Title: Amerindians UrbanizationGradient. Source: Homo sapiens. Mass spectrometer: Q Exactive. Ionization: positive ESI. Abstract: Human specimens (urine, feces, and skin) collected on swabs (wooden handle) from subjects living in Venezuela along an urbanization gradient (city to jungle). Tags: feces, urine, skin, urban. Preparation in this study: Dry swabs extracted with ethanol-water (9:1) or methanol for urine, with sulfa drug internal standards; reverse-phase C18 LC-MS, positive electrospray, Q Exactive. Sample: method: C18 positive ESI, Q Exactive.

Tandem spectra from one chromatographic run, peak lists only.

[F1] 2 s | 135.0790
	'56.0374': 2
	'68.0372': 1
	'79.0546': 2
	'81.0450': 1
	'83.0241': 3
	'84.0320': 11
	'91.0544': 1
	'93.0448': 100
	'93.0700': 1
	'94.0526': 81
	'95.0557': 2
	'95.0606': 3
	'107.0856': 4
	'109.0396': 1
	'135.0792': 65

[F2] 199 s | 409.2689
	'191.1544': 6
	'219.1493': 44
	'220.1524': 2
	'237.1597': 100
	'238.1630': 4
	'409.2694': 58

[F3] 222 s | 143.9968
	'56.9653': 11
	'62.9294': 2
	'70.0129': 15
	'79.0180': 100
	'80.0160': 1
	'81.0144': 1
	'84.9598': 17
	'88.0232': 56
	'90.0196': 1
	'91.0279': 1
	'97.0284': 2
	'102.9701': 4
	'120.0234': 1
	'120.9806': 2
	'121.9661': 10
	'122.0191': 12

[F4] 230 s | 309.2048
	'59.0497': 43
	'71.0859': 28
	'81.0699': 31
	'95.0855': 25
	'99.0440': 28
	'99.0804': 28
	'107.0855': 34
	'109.1012': 26
	'121.1012': 21
	'123.0802': 34
	'135.0803': 22
	'151.1120': 24
	'193.1225': 23
	'245.0698': 30
	'263.0796': 23
	'273.1841': 51
	'291.1940': 62
	'309.2033': 100

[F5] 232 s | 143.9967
	'56.9653': 11
	'62.9294': 1
	'70.0129': 15
	'79.0181': 100
	'80.0160': 1
	'81.0144': 2
	'84.9598': 11
	'88.0232': 53
	'91.0280': 1
	'97.0285': 2
	'102.9702': 2
	'120.9807': 1
	'121.9661': 8
	'122.0192': 9

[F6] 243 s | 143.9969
	'56.9653': 12
	'62.9295': 1
	'70.0129': 16
	'79.0181': 100
	'80.0160': 1
	'81.0146': 2
	'84.9599': 11
	'88.0233': 57
	'91.0280': 1
	'97.0285': 2
	'102.9703': 3
	'103.9558': 1
	'120.9808': 2
	'121.9662': 10
	'122.0193': 10

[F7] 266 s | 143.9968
	'56.9653': 12
	'61.0076': 1
	'62.9295': 1
	'70.0129': 16
	'79.0181': 100
	'81.0144': 2
	'84.9598': 7
	'88.0232': 53
	'91.0280': 1
	'97.0284': 2
	'102.9702': 1
	'121.9662': 9
	'122.0192': 6

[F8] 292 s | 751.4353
	'337.2348': 12
	'437.1936': 100
	'438.1967': 20
	'439.2003': 3

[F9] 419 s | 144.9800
	'62.9295': 17
	'103.9556': 10
	'121.9662': 100
	'122.9698': 1
	'144.9822': 9

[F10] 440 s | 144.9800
	'62.9295': 16
	'103.9556': 11
	'121.9662': 100
	'122.9697': 1
	'144.9822': 7

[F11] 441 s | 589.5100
	'59.0496': 27
	'64.9779': 34
	'75.0539': 16
	'226.2723': 20
	'249.0426': 19
	'333.2753': 100
	'409.0954': 21
	'586.8605': 22

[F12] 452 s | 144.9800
	'62.9295': 18
	'103.9556': 10
	'121.9662': 100
	'122.9697': 1
	'144.9822': 7

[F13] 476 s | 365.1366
	'177.8280': 6
	'272.8763': 25
	'365.1358': 100
